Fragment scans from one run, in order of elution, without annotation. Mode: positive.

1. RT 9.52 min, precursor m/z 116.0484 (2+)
mass/charge I(rel)
70.0660 100

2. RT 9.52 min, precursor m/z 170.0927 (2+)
mass/charge I(rel)
170.0926 100
96.0688 38
109.0765 23
126.1028 17
95.0610 13
97.0766 7
83.0611 3
68.0504 3
125.0714 3
153.0745 2

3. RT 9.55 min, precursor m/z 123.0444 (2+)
mass/charge I(rel)
95.0498 100
123.0444 49
105.0452 8
53.0395 5
77.0394 4

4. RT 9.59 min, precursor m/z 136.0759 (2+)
mass/charge I(rel)
91.0549 100
136.0759 73
119.0495 39
107.0496 9

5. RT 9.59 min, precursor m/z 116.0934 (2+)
mass/charge I(rel)
70.0660 100

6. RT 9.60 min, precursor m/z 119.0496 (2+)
mass/charge I(rel)
91.0548 100
73.0849 60
119.0495 52
72.0816 16
65.0394 15
71.0693 9
56.0584 9

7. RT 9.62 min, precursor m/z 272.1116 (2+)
mass/charge I(rel)
272.1129 100
254.1023 10
87.0448 9
224.0919 9
122.0603 9
168.0657 5
108.0449 4
208.0970 4
109.0527 3
138.0551 2
186.0761 2
110.0609 2
150.0548 2
236.0929 2
142.1230 1
126.0554 1
83.8900 1
120.0444 1
182.0816 1
93.0556 1
100.0764 1

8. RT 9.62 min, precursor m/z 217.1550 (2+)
mass/charge I(rel)
84.0815 100
217.1547 86
130.0864 61
129.1024 19
154.1228 7
147.1131 7
56.0504 6
70.0658 4

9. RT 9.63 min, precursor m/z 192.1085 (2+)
mass/charge I(rel)
145.0996 100
174.0850 73
98.0783 42
130.0677 25
127.0763 20
101.0697 18
156.0744 14
192.1072 13
146.0817 7

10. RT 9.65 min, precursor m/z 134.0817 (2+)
mass/charge I(rel)
88.0764 100
70.0659 39
116.0711 22
134.0811 17
98.0607 5
79.0550 4

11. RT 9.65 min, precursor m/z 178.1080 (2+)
mass/charge I(rel)
178.1074 100
132.1022 54
114.0918 12
62.0608 6
71.0497 5
160.0973 4
70.0658 3
56.0502 2

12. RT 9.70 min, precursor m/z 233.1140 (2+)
mass/charge I(rel)
233.1132 100
197.0923 89
215.1028 65
107.0609 25
179.0816 6
84.0815 5
61.0292 5
81.0453 5
174.0848 5
69.0342 5
109.0764 4
145.0985 4

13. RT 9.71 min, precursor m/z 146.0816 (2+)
mass/charge I(rel)
100.0763 100
146.0814 56
82.0659 31
87.0447 14
55.0551 14
101.0602 12
60.0817 8
128.0711 6
128.1068 5
84.0816 5

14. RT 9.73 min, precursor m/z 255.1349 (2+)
mass/charge I(rel)
255.1337 100
210.1125 22
126.0551 17
192.1017 7
84.0815 6
164.0711 4
67.0553 2
70.0660 1

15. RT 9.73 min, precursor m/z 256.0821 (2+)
mass/charge I(rel)
124.0396 100
184.0606 32
256.0816 10
138.0552 10
133.0496 6
96.0450 4
80.0501 4
211.1159 4
110.0605 4
127.0393 4

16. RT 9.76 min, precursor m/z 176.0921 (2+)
mass/charge I(rel)
176.0919 100
130.0865 42
94.0657 14
82.0658 12
112.0761 9
158.0813 9
140.0706 8
128.0708 4
87.0446 3
159.0852 2

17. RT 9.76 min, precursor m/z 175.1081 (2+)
mass/charge I(rel)
158.0813 100
101.0715 43
112.0760 27
157.0972 19
175.1071 16
139.0866 13
82.0659 11
56.0504 7
70.0659 7
57.0343 7
140.0710 7
86.0608 6
100.0760 5

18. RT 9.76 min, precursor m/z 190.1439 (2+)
mass/charge I(rel)
190.1432 100
60.0817 86
85.0291 58
58.0660 38
131.0342 21
59.0738 15
130.0864 10
127.0952 8
85.0654 7
57.0345 5
144.1385 5
67.0550 4
84.0814 4
87.0446 4
71.0135 4

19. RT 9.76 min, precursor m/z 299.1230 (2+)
mass/charge I(rel)
264.0868 100
222.0762 72
239.1028 67
299.1242 38
87.0447 30
246.0761 26
221.0922 26
236.0920 15
263.1025 12
194.0813 12
282.0968 11
108.0448 10
178.0867 9
281.1130 7
80.0504 6
196.0974 6
148.0762 5
132.0452 5
150.0917 4
160.0766 4

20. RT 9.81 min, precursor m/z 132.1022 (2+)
mass/charge I(rel)
86.0971 100
132.1023 11
69.0707 7

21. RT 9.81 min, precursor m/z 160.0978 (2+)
mass/charge I(rel)
101.0603 100
60.0817 87
55.0551 72
83.0498 19
160.0996 19
59.0501 17
114.0915 5
96.0814 4
142.0864 4

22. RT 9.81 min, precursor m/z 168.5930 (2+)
mass/charge I(rel)
168.5928 100
96.0688 48
125.0825 28
146.5978 25
95.0610 20
140.1055 15
145.5896 12
109.0765 12
112.0750 12
139.0980 11
124.0872 9
152.0708 8
241.1175 8
185.1033 3
113.0825 3
70.6918 3
216.7899 2
159.5869 2
80.4667 2
83.0611 2
216.7678 2
97.0770 2

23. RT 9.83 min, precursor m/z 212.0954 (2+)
mass/charge I(rel)
212.0951 100
58.0661 6
72.0816 4
90.0920 3
123.0113 3
126.0551 2
87.0449 2
88.0764 1
168.0694 1
59.0500 1
70.0659 1

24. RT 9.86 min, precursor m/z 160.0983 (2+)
mass/charge I(rel)
101.0602 100
60.0817 97
55.0551 88
59.0500 21
83.0499 21
58.0659 5

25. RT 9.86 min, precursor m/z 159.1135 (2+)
mass/charge I(rel)
58.0660 100
102.0555 70
72.0816 16
84.0450 13
131.0495 10
159.1122 8
103.0548 8
118.0864 6

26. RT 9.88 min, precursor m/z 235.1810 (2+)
mass/charge I(rel)
86.0971 100
235.1806 49
58.0660 5

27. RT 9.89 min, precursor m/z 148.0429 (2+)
mass/charge I(rel)
148.0428 100
74.0067 77
102.0919 67
120.0118 57
84.0815 36
71.0500 28
102.0013 16
85.0654 11
88.0224 8
130.0866 8
89.0491 4
112.0762 4
60.0816 3
82.0658 3

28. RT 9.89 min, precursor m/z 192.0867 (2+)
mass/charge I(rel)
146.0814 100
192.0877 33
100.0763 23
99.0447 21
145.0997 19
56.0503 12
102.0552 10
70.0661 10
174.0854 9
82.0657 9
148.0608 9
98.0784 8
128.0710 8
69.0345 7
84.0451 7
174.0750 6
86.0611 6
130.0681 6
132.0662 5

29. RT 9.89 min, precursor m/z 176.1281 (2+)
mass/charge I(rel)
130.0865 100
94.0658 42
82.0659 39
112.0762 26
140.0708 18
158.0814 17
176.1275 13
87.0448 9
128.0709 8

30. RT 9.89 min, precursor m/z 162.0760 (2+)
mass/charge I(rel)
98.0607 100
60.0817 82
116.0710 68
162.0774 59
103.0395 46
144.0657 42
102.0919 38
55.0551 36
103.0645 32
85.0291 29
70.0659 19
102.0639 17
56.0586 14
61.0850 13
102.0556 12
90.0558 8
57.0345 7
73.0657 7
58.0663 6
59.0501 5
57.0620 5
56.0504 5

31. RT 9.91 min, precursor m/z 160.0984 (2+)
mass/charge I(rel)
101.0603 100
60.0817 94
55.0551 78
83.0499 21
59.0500 21
58.0660 5

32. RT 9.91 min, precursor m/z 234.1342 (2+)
mass/charge I(rel)
234.1337 100
216.1239 61
190.1075 34
55.0551 12
101.0599 8
172.0972 8
100.0763 6
70.0659 6
198.0950 5
95.0609 5
83.0498 5
84.0815 5
87.0446 4
82.0660 4
154.0860 4
86.0607 4
188.0922 4
96.0643 4
56.0504 4
109.0719 3
112.0765 3
144.9924 3

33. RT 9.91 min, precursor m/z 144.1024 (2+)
mass/charge I(rel)
144.1021 100
81.0707 34
127.0756 33
79.0551 14
109.0651 13
98.0608 9
98.0971 3
58.0659 3
76.2709 2
87.3718 2
79.7010 2
76.2593 2
79.7270 2
83.4470 2
87.2810 2
79.6571 2
96.2283 2
59.0741 2
91.5721 2
87.3647 1
126.0919 1
76.4162 1

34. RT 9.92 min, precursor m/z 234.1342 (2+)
mass/charge I(rel)
234.1343 100
216.1238 61
190.1074 43
55.0552 13
172.0966 8
101.0604 7
198.0957 6
100.0766 5
154.0867 5
138.0744 5
84.0817 5
109.0724 4
217.1172 4
70.0662 4
96.0645 4
87.0450 4
83.0499 3
56.0503 3

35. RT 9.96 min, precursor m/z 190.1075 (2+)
mass/charge I(rel)
190.1075 100
126.0917 29
101.0602 19
144.1021 18
60.0817 17
55.0552 12
85.0291 12
90.0557 9
58.0660 9
98.0971 9
131.0340 5
83.0498 3
59.0499 3
154.0862 3
172.0969 3
59.0739 2
70.0660 2

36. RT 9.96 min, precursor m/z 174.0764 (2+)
mass/charge I(rel)
128.0709 100
174.0762 41
82.0658 32
55.0551 14

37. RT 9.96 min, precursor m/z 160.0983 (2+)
mass/charge I(rel)
101.0602 100
60.0817 77
55.0551 60
83.0498 16
59.0500 14

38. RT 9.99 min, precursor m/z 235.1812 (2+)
mass/charge I(rel)
86.0971 100
235.1807 52
58.0661 6

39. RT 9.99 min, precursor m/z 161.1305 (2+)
mass/charge I(rel)
102.0636 100
60.0817 80
101.0603 64
55.0551 61
56.0585 60
61.0850 44
84.0532 21
59.0500 17
83.0500 13
60.0534 12
61.0788 7

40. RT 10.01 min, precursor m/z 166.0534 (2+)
mass/charge I(rel)
74.0245 100
56.0504 32
166.0534 30
75.0271 25
149.0268 19
102.0555 19

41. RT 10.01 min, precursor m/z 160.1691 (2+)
mass/charge I(rel)
101.0603 100
60.0817 88
55.0551 72
83.0498 18
59.0500 18
58.0664 4

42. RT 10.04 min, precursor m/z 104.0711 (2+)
mass/charge I(rel)
58.0660 100

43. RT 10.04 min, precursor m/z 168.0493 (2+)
mass/charge I(rel)
74.0244 100
56.0504 35
168.0491 27
77.0229 23
102.0554 17
151.0219 14
76.0290 9
75.0274 5
95.0611 4

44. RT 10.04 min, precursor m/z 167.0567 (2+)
mass/charge I(rel)
74.0245 100
75.0276 74
167.0567 39
57.0537 27
56.0504 23
150.0303 23
103.0590 19
76.0305 18
121.0846 7
139.0758 6
102.0556 5
76.0262 5

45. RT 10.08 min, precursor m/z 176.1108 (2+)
mass/charge I(rel)
130.0865 100
94.0657 32
82.0659 31
112.0761 24
158.0811 20
140.0706 15
84.0814 13
87.0447 10
128.0709 8
113.0796 7
71.0691 5
70.0660 5

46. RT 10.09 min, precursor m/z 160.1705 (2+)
mass/charge I(rel)
101.0602 100
60.0816 84
55.0551 65
83.0498 17
59.0500 16

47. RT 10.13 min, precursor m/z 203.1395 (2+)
mass/charge I(rel)
84.0815 100
129.1025 70
203.1392 66
147.1128 23
130.0865 16
140.1070 10
167.1180 9
185.1286 9
70.0660 8
186.1125 7
57.0343 6

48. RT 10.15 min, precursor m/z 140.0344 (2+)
mass/charge I(rel)
140.0343 100
112.0397 73
94.0293 5

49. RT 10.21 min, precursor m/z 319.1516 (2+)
mass/charge I(rel)
319.1512 100
277.1296 42
302.1248 21
150.0550 5
231.0766 3
56.0504 3
126.0668 3
132.0445 3
259.1186 3
151.0617 3
203.0825 3
95.0609 2
70.0658 2
57.0582 2
301.1403 2

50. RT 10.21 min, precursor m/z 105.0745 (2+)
mass/charge I(rel)
59.0693 100
58.0660 36
105.0743 6

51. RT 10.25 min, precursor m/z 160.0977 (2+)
mass/charge I(rel)
101.0602 100
60.0816 94
55.0551 92
59.0500 24
83.0499 24
160.0967 13
58.0660 6

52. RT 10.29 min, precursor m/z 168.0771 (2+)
mass/charge I(rel)
95.0610 100
168.0770 89
124.0872 8
74.0244 4

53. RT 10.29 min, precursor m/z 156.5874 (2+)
mass/charge I(rel)
241.1294 100
109.0764 59
170.0925 45
96.0687 22
121.0685 18
124.0873 18
112.5557 17
126.1031 16
153.0658 11
224.1030 10
95.0610 9
197.1408 5
83.1651 4
83.2144 4

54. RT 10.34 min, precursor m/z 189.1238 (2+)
mass/charge I(rel)
115.0870 100
70.0659 58
171.1128 27
172.0969 24
189.1233 23
153.1025 15
116.0710 13
126.0915 11
133.0970 6
57.0344 5
71.0502 4

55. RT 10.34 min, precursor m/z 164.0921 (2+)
mass/charge I(rel)
164.0919 100
118.0866 69
146.0813 32
104.0712 16
56.0505 13
100.0761 11
70.0659 9
102.0554 8
74.0608 7
128.0707 7
80.0503 6
86.0605 5
69.0344 3
58.0659 3

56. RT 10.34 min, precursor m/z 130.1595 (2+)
mass/charge I(rel)
130.1593 100
84.0814 24
84.0452 21
74.0972 16
57.0707 14
84.0131 2
56.0504 2
92.1427 1
138.5599 1
76.9178 1
76.8169 1
58.9337 1
83.9602 1
83.9551 1
86.3607 1
76.8213 1
80.2693 1
106.8591 1
76.8676 1
73.5655 1
88.0296 1
80.3773 1

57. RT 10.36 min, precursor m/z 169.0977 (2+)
mass/charge I(rel)
152.0707 100
134.0602 36
169.0972 17
96.0643 12
95.0609 5

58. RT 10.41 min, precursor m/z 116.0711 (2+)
mass/charge I(rel)
70.0659 100
116.0710 27

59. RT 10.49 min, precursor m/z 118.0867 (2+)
mass/charge I(rel)
72.0816 100
87.0447 88
100.0762 44
118.0866 31
55.0551 17
69.0343 16
82.0658 6
101.0601 4
83.0498 4

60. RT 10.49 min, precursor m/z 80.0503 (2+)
mass/charge I(rel)
80.0502 100
53.0395 1

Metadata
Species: Homo sapiens
MS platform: Thermo Q Exactive HF hybrid Orbitrap
Preparation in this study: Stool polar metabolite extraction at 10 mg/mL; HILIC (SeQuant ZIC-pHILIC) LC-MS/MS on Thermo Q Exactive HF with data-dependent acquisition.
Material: feces
Clinical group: not peanut allergic (tolerant)
Sample: chromatography: HILIC; SeQuant ZIC-pHILIC (150 x 2.1 mm,5um); allergic infant: Tolerant 8 yrs
Project: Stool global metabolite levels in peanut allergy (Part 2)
